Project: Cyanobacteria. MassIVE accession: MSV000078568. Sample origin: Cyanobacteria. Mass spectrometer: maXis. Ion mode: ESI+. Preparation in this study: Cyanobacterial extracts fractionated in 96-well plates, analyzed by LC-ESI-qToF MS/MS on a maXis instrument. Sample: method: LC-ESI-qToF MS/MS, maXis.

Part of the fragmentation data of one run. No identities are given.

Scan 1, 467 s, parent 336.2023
very strong [> 70 %] at m/z 235.132; 334.096.
strong [30–70 %] at m/z 95.098; 137.062; 201.935; 249.156; 277.716; 289.206; 301.284; 330.819.

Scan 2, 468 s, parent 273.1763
very strong [> 70 %] at m/z 273.179.
strong [30–70 %] at m/z 230.221.
medium [10–30 %] at m/z 229.215; 231.222; 248.233.
weak [≤ 10 %] at m/z 76.996; 94.066; 110.103; 142.968; 191.141; 211.227; 212.211; 219.088; 232.225; 271.200.

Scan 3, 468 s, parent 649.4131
very strong [> 70 %] at m/z 336.208.
medium [10–30 %] at m/z 337.212; 338.205.
weak [≤ 10 %] at m/z 339.207.

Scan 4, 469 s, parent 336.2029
very strong [> 70 %] at m/z 336.208.

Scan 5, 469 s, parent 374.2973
very strong [> 70 %] at m/z 336.208.
strong [30–70 %] at m/z 79.924; 353.156.
medium [10–30 %] at m/z 144.989; 162.975; 163.039; 229.210; 251.101; 272.092; 273.181; 285.175; 301.737; 325.209; 331.267; 355.210.

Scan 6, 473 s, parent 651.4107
very strong [> 70 %] at m/z 336.207.
medium [10–30 %] at m/z 337.207; 338.204.
weak [≤ 10 %] at m/z 187.006; 235.155; 264.209; 285.135; 293.176; 294.937; 309.262; 322.802; 334.070; 336.276; 339.204; 341.205; 612.297; 648.427; 649.451.

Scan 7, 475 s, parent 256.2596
very strong [> 70 %] at m/z 127.072; 174.900; 176.028; 240.270.
strong [30–70 %] at m/z 97.099; 178.985; 195.911; 207.167; 241.057.

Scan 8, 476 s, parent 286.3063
very strong [> 70 %] at m/z 284.292; 284.335.
strong [30–70 %] at m/z 145.101; 204.040; 220.935; 267.314; 268.167; 269.306; 284.765.
medium [10–30 %] at m/z 267.160.

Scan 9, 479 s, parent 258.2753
very strong [> 70 %] at m/z 256.265.
medium [10–30 %] at m/z 106.951; 114.067; 130.090; 132.821; 137.134; 163.150; 189.172; 189.995; 200.870; 212.072; 215.027; 216.910; 231.963; 256.302.

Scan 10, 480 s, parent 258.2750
very strong [> 70 %] at m/z 258.279.
strong [30–70 %] at m/z 256.264.
medium [10–30 %] at m/z 189.163.
weak [≤ 10 %] at m/z 144.957; 163.128; 171.007; 172.167; 188.994; 191.975; 207.178; 219.111; 222.118; 229.843; 236.894; 240.198; 248.929; 256.067; 256.150.

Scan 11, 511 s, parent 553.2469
very strong [> 70 %] at m/z 226.946; 362.926.
strong [30–70 %] at m/z 158.958; 199.001; 202.124; 286.207; 298.973; 337.871; 354.849; 380.240; 418.891; 425.377; 430.921; 441.153; 496.725; 517.290; 520.314; 534.823.

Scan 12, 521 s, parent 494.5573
very strong [> 70 %] at m/z 207.098; 288.926.
strong [30–70 %] at m/z 107.083; 226.951; 329.198; 338.036; 356.904; 408.662; 446.727; 477.151; 491.302; 492.251.
medium [10–30 %] at m/z 111.012; 283.021; 363.765; 381.293; 397.362; 465.403.

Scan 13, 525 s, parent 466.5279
very strong [> 70 %] at m/z 233.123; 235.127; 242.288; 463.340.
strong [30–70 %] at m/z 157.002; 167.110; 227.091; 239.151; 264.920; 270.312; 272.158; 351.196; 362.930; 366.263; 374.791; 422.219; 423.159; 436.904.

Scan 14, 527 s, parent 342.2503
very strong [> 70 %] at m/z 155.104; 259.175; 340.357.
strong [30–70 %] at m/z 142.010; 224.234; 225.205; 241.929; 242.124; 253.183; 270.783; 296.288; 301.166; 306.279; 313.208; 321.986; 340.679.

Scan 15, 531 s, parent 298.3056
very strong [> 70 %] at m/z 228.229; 229.234; 231.981; 245.106; 250.939; 258.286.
strong [30–70 %] at m/z 151.117; 203.104; 257.259; 273.145.

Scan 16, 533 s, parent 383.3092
very strong [> 70 %] at m/z 383.311.
medium [10–30 %] at m/z 213.162; 289.093; 331.218; 381.297.
weak [≤ 10 %] at m/z 111.114; 130.076; 142.079; 188.161; 192.179; 211.148; 231.172; 261.085; 271.204; 313.202; 317.207; 343.259; 381.207.

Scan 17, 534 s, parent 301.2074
very strong [> 70 %] at m/z 301.212.
strong [30–70 %] at m/z 258.251.
medium [10–30 %] at m/z 240.242; 257.248; 259.252.
weak [≤ 10 %] at m/z 78.100; 96.098; 123.134; 166.172; 184.888; 193.179; 216.205; 258.302; 260.260; 265.176; 273.098; 282.278; 299.280.

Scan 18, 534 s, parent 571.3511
very strong [> 70 %] at m/z 569.529.
strong [30–70 %] at m/z 551.527.
medium [10–30 %] at m/z 99.029; 210.117; 251.162; 267.274; 301.249; 317.180; 401.232; 438.191; 465.248; 524.399; 552.522; 569.229.
weak [≤ 10 %] at m/z 99.059; 117.075; 313.310; 343.189.

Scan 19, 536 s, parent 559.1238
very strong [> 70 %] at m/z 301.212.
medium [10–30 %] at m/z 302.215; 559.128.
weak [≤ 10 %] at m/z 131.097; 133.055; 208.033; 240.239; 292.267; 301.273; 303.224; 313.194; 333.157; 345.161; 359.224; 375.111; 465.296; 474.264; 499.262.

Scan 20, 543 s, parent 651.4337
very strong [> 70 %] at m/z 651.443.
medium [10–30 %] at m/z 423.232.
weak [≤ 10 %] at m/z 152.043; 201.144; 207.098; 211.058; 223.127; 227.048; 243.147; 253.874; 313.166; 337.172; 351.136; 446.907; 499.136; 517.144; 539.820; 627.523.

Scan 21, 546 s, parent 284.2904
very strong [> 70 %] at m/z 125.989; 135.058; 149.130; 195.179; 247.208; 247.243; 255.762; 269.835.
strong [30–70 %] at m/z 85.015; 121.040; 134.908; 135.834; 172.162; 204.167; 221.152; 233.153; 241.026; 242.983.

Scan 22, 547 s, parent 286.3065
very strong [> 70 %] at m/z 284.296; 286.310.
weak [≤ 10 %] at m/z 118.057; 149.137; 155.971; 158.131; 158.161; 159.144; 195.146; 204.179; 211.064; 215.219; 224.805; 227.859; 268.298; 269.309; 277.168; 277.871.

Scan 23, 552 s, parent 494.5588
very strong [> 70 %] at m/z 494.566.
weak [≤ 10 %] at m/z 226.956; 229.048; 242.287; 243.287; 270.322; 288.926; 327.007; 363.181; 364.304; 368.212; 381.299; 382.295; 385.178; 424.921; 428.026; 430.909; 452.399.

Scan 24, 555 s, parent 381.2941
very strong [> 70 %] at m/z 381.298.
medium [10–30 %] at m/z 365.321.
weak [≤ 10 %] at m/z 109.102; 111.117; 128.065; 131.082; 132.088; 149.134; 161.130; 173.134; 177.126; 191.139; 239.236; 257.246; 271.205; 272.212; 363.298; 366.325.

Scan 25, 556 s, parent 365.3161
very strong [> 70 %] at m/z 365.321.
medium [10–30 %] at m/z 95.084; 111.116; 123.118; 151.158; 158.963; 161.132; 167.146; 209.160; 215.180; 253.193; 254.202; 255.215; 270.230; 303.148; 309.259; 350.282; 362.296.

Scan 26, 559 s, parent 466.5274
very strong [> 70 %] at m/z 168.074; 242.279; 292.232; 330.850; 448.360; 460.166.
strong [30–70 %] at m/z 207.107; 239.869; 243.290; 278.239; 292.957; 312.349; 331.202; 364.798; 383.059; 399.308; 423.328.

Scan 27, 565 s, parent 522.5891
very strong [> 70 %] at m/z 522.595.
medium [10–30 %] at m/z 438.194; 439.207.
weak [≤ 10 %] at m/z 207.096; 222.941; 266.247; 271.311; 275.924; 296.090; 317.915; 381.297; 385.244; 410.265; 421.340; 439.008; 441.338; 485.250; 520.267.

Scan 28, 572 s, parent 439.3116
very strong [> 70 %] at m/z 439.316.
weak [≤ 10 %] at m/z 125.056; 135.000; 262.913; 269.227; 306.891; 355.183; 357.151; 372.168; 416.776; 436.005; 437.286; 437.378; 437.790.

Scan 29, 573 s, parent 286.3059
very strong [> 70 %] at m/z 284.293.
strong [30–70 %] at m/z 113.059; 145.972; 162.052; 195.085; 284.331.
medium [10–30 %] at m/z 142.934; 220.929; 249.159; 264.959; 268.300; 284.140.

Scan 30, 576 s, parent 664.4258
very strong [> 70 %] at m/z 664.435.
strong [30–70 %] at m/z 226.953.
medium [10–30 %] at m/z 210.119; 362.927; 471.109; 497.910; 630.764; 661.441; 661.486.
weak [≤ 10 %] at m/z 227.012; 232.889; 289.164; 337.245; 466.562; 618.423; 628.386; 648.553; 660.969.

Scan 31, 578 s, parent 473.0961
very strong [> 70 %] at m/z 471.106; 473.102.
medium [10–30 %] at m/z 172.116; 471.334.
weak [≤ 10 %] at m/z 116.050; 117.059; 128.140; 173.116; 212.954; 261.156; 286.035; 312.047; 375.285; 429.274; 438.786; 451.299; 466.534; 470.989.

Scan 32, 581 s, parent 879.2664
very strong [> 70 %] at m/z 471.106.
strong [30–70 %] at m/z 472.108; 473.103.
medium [10–30 %] at m/z 172.116; 474.104; 475.101.
weak [≤ 10 %] at m/z 116.052; 117.071; 128.144; 158.964; 173.119; 268.030; 286.033; 290.194; 466.531; 476.207; 522.598; 809.088.

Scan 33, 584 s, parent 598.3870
very strong [> 70 %] at m/z 226.949; 341.194; 595.371.
strong [30–70 %] at m/z 120.022; 155.102; 189.058; 210.117; 325.241; 370.232; 401.228; 404.916; 430.903; 519.402; 542.840; 558.891; 587.904; 588.411; 595.243.

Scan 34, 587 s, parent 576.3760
very strong [> 70 %] at m/z 576.384.
medium [10–30 %] at m/z 226.949.
weak [≤ 10 %] at m/z 158.962; 272.190; 319.210; 362.920; 374.879; 395.218; 437.149; 440.163; 442.867; 446.831; 540.875; 565.386; 573.422; 573.875; 574.020; 574.409.

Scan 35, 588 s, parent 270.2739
very strong [> 70 %] at m/z 132.989; 184.896; 251.208.
strong [30–70 %] at m/z 95.084; 102.091; 157.099; 190.002; 192.008; 213.835; 216.981; 237.185.

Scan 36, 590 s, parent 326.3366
very strong [> 70 %] at m/z 256.263.
medium [10–30 %] at m/z 149.130; 223.173; 230.889; 258.263; 285.279.

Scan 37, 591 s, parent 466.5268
very strong [> 70 %] at m/z 172.111; 186.861; 242.284; 254.058; 270.299; 324.190; 342.773; 371.408; 400.801; 404.796; 421.164; 425.916; 430.384; 464.540.
strong [30–70 %] at m/z 226.950; 271.331; 330.706; 463.211.

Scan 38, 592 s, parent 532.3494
very strong [> 70 %] at m/z 532.355.
medium [10–30 %] at m/z 226.952.
weak [≤ 10 %] at m/z 144.074; 202.088; 232.133; 263.135; 276.152; 307.866; 391.228; 424.819; 430.904; 453.815; 463.343; 495.381; 510.005; 521.365; 521.881; 522.359.

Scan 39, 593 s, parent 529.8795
very strong [> 70 %] at m/z 358.273; 466.218; 529.879.
strong [30–70 %] at m/z 133.092; 133.975; 226.937; 226.961; 329.241; 329.295; 336.259; 355.716; 360.246; 418.228; 465.219; 521.363; 521.861; 526.538; 527.380.

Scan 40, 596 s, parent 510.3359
very strong [> 70 %] at m/z 508.585.
medium [10–30 %] at m/z 240.893; 256.268; 264.930; 282.271; 323.074; 397.237; 473.099; 508.374; 508.770.
weak [≤ 10 %] at m/z 130.008; 172.121; 242.927; 314.848; 330.242; 358.263; 442.866; 507.346.

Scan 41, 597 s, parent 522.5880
very strong [> 70 %] at m/z 184.890; 320.864.
strong [30–70 %] at m/z 185.896; 218.912; 232.908; 252.883; 299.326; 329.174; 385.170; 385.899; 388.850; 443.360; 452.696; 455.181; 481.710; 497.174; 502.885; 520.593.

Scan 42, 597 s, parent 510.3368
very strong [> 70 %] at m/z 508.583.
medium [10–30 %] at m/z 172.125; 188.099; 227.139; 227.965; 233.139; 242.921; 301.178; 306.904; 373.218; 448.210; 463.308; 464.515; 471.104; 472.113; 480.807; 499.848; 508.345.

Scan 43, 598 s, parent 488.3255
very strong [> 70 %] at m/z 488.332.
weak [≤ 10 %] at m/z 155.179; 158.962; 210.111; 216.918; 226.955; 232.191; 342.696; 352.797; 352.899; 354.816; 366.111; 406.267; 449.086; 477.343; 485.280; 485.390; 486.154.

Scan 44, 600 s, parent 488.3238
very strong [> 70 %] at m/z 313.278; 486.356.
strong [30–70 %] at m/z 146.095; 158.970; 166.088; 211.090; 243.054; 272.880; 286.918; 318.027; 320.862; 351.207; 351.707; 352.899; 427.906; 468.391; 477.343; 477.838.

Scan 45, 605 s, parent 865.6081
very strong [> 70 %] at m/z 865.620.
medium [10–30 %] at m/z 226.951; 320.861; 362.926; 660.801.
weak [≤ 10 %] at m/z 301.215; 329.241; 355.266; 389.851; 390.874; 494.554; 592.909; 595.874; 598.851; 708.768; 799.003; 799.672; 817.432.

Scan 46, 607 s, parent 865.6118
very strong [> 70 %] at m/z 865.618.
medium [10–30 %] at m/z 226.952; 294.981; 320.867; 592.815; 660.795.
weak [≤ 10 %] at m/z 167.046; 263.122; 301.177; 329.257; 430.915; 480.548; 491.227; 566.905; 578.828; 651.198; 754.799; 796.786.

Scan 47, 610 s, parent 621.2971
very strong [> 70 %] at m/z 561.285.
strong [30–70 %] at m/z 420.888; 461.231; 492.246; 562.287; 593.287; 619.365.
medium [10–30 %] at m/z 146.120; 274.132; 355.015; 372.941; 431.207; 460.221; 473.268; 475.253; 481.880; 490.976; 562.639.

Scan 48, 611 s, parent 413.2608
very strong [> 70 %] at m/z 410.476; 411.477.
strong [30–70 %] at m/z 301.142.
medium [10–30 %] at m/z 130.063; 175.108; 186.225; 243.940; 269.299; 287.789; 297.218; 302.150; 303.146; 311.232; 334.026; 372.122; 395.363; 411.253; 411.311.

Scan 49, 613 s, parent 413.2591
very strong [> 70 %] at m/z 301.142.
strong [30–70 %] at m/z 109.103; 127.113; 161.129; 189.025; 206.172; 253.139; 255.210; 268.261; 283.205; 302.143; 325.166; 366.366; 393.360; 395.377; 410.475; 411.311; 411.477.

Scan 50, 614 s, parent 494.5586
very strong [> 70 %] at m/z 494.565.
weak [≤ 10 %] at m/z 226.952; 242.281; 243.290; 244.297; 270.316; 271.327; 280.872; 326.021; 357.268; 362.930; 383.307; 424.906; 451.797; 453.788; 459.244; 471.809; 492.547.

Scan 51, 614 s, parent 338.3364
very strong [> 70 %] at m/z 321.316.
medium [10–30 %] at m/z 109.097; 128.106; 133.099; 135.111; 142.119; 164.154; 170.157; 181.199; 196.180; 199.212; 237.222; 240.228; 254.250; 292.903; 298.980; 322.321; 326.858.

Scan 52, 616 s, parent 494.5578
very strong [> 70 %] at m/z 494.565.
weak [≤ 10 %] at m/z 109.100; 158.964; 177.088; 202.098; 226.947; 268.296; 288.927; 307.271; 359.094; 408.788; 428.048; 453.362; 453.786; 490.827; 491.458; 491.683; 492.540.

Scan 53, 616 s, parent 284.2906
very strong [> 70 %] at m/z 284.294.
weak [≤ 10 %] at m/z 135.083; 149.064; 181.190; 191.178; 268.299.

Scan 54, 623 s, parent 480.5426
very strong [> 70 %] at m/z 480.550.
weak [≤ 10 %] at m/z 107.971; 236.132; 242.287; 267.154; 282.833; 361.298; 411.321; 416.773; 436.900; 445.289; 474.854.

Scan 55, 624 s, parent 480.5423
very strong [> 70 %] at m/z 123.116; 242.286; 249.181; 255.291; 324.198; 414.780; 430.694; 477.773; 478.544.
strong [30–70 %] at m/z 183.004; 239.080; 249.143; 318.017; 410.289; 441.133; 446.277; 476.305; 478.304.

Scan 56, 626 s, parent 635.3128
very strong [> 70 %] at m/z 362.923.
strong [30–70 %] at m/z 226.950; 430.917; 561.286; 563.292.
medium [10–30 %] at m/z 158.965; 460.234; 461.232; 519.247; 533.263; 534.260; 561.411; 562.298; 566.892; 607.304; 608.301; 633.433.
weak [≤ 10 %] at m/z 463.245.

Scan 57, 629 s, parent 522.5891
very strong [> 70 %] at m/z 522.597.
medium [10–30 %] at m/z 320.868.
weak [≤ 10 %] at m/z 158.963; 184.890; 252.882; 269.880; 306.900; 321.897; 352.895; 388.851; 438.186; 451.337; 478.983; 489.301; 519.543; 519.819; 520.585; 520.836.

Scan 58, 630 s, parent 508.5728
very strong [> 70 %] at m/z 508.580.
medium [10–30 %] at m/z 226.954.
weak [≤ 10 %] at m/z 158.958; 220.956; 256.303; 303.894; 306.898; 312.180; 325.797; 329.240; 371.168; 459.197; 468.356; 469.369; 471.107; 489.811; 499.349; 505.307.

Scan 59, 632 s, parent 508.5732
very strong [> 70 %] at m/z 508.580.
medium [10–30 %] at m/z 226.950.
weak [≤ 10 %] at m/z 165.112; 202.093; 235.915; 256.296; 303.901; 328.895; 353.306; 371.180; 373.209; 415.782; 451.796; 467.355; 471.107; 489.820; 498.896; 506.565.

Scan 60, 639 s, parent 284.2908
very strong [> 70 %] at m/z 284.294.
weak [≤ 10 %] at m/z 99.118; 153.125; 183.993; 184.996; 192.869; 194.879; 197.175; 207.130; 217.887; 220.011; 228.075; 243.138; 243.891; 266.279; 268.298.
